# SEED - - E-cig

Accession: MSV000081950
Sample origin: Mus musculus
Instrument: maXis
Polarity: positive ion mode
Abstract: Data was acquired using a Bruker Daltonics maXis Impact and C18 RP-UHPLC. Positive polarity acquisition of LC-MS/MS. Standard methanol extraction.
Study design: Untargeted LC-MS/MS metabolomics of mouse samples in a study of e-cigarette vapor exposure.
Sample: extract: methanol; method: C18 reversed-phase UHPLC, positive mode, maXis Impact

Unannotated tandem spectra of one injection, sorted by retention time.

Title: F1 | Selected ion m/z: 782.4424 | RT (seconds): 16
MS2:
(536.658,20)
(492.651,23)
(490.650,26)
(488.656,21)
(478.704,33)
(434.690,32)
(432.694,47)
(430.696,41)
(374.735,30)
(372.738,42)
(316.775,20)
(314.777,34)
(312.779,20)
(258.817,43)
(256.820,100)
(254.826,57)
(198.861,30)
(196.865,33)
//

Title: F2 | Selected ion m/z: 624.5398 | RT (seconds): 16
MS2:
(623.032,19)
(622.029,100)
(540.005,11)
(477.989,5)
//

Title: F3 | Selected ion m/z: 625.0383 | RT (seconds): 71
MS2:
(623.032,19)
(622.029,100)
(558.017,4)
(540.006,11)
(477.989,5)
//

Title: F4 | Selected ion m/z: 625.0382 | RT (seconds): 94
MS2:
(623.032,20)
(622.029,100)
(540.006,11)
(477.989,4)
//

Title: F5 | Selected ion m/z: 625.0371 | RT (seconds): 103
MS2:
(623.032,19)
(622.029,100)
(558.016,4)
(540.005,11)
(477.990,4)
//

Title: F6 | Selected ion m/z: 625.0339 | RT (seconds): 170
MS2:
(623.032,19)
(622.029,100)
(558.017,4)
(540.007,11)
(477.988,4)
//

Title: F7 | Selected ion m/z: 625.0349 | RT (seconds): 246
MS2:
(623.032,20)
(622.029,100)
(540.006,11)
(477.990,4)
//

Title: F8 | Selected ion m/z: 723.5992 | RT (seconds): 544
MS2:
(723.601,100)
(184.073,1)
//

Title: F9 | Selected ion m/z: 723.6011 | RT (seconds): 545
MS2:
(723.601,100)
(284.811,1)
(184.071,1)
//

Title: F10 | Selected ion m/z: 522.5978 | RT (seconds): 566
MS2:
(522.597,100)
(481.289,4)
(190.902,4)
//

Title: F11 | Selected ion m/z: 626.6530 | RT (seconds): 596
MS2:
(625.038,7)
(624.035,75)
(623.033,100)
(622.025,5)
(559.023,5)
(541.013,14)
(539.999,4)
(480.001,4)
(478.992,7)
(477.996,4)
(477.002,5)
(190.901,9)
//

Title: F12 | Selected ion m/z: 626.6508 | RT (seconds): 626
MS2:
(625.035,10)
(624.033,62)
(623.032,100)
(622.031,4)
(559.018,6)
(542.014,7)
(541.010,18)
(540.010,5)
(478.996,7)
(477.991,5)
(415.972,5)
(396.979,4)
(331.951,4)
(191.902,4)
(190.899,16)
//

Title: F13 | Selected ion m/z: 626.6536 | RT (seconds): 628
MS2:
(625.035,11)
(624.034,68)
(623.031,100)
(622.031,9)
(559.027,5)
(542.012,6)
(541.005,5)
(478.987,4)
(477.988,4)
(190.901,10)
//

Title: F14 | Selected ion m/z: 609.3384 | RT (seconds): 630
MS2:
(609.340,100)
(607.328,6)
//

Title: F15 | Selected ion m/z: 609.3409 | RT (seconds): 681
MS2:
(609.341,100)
(607.321,7)
(158.963,10)
//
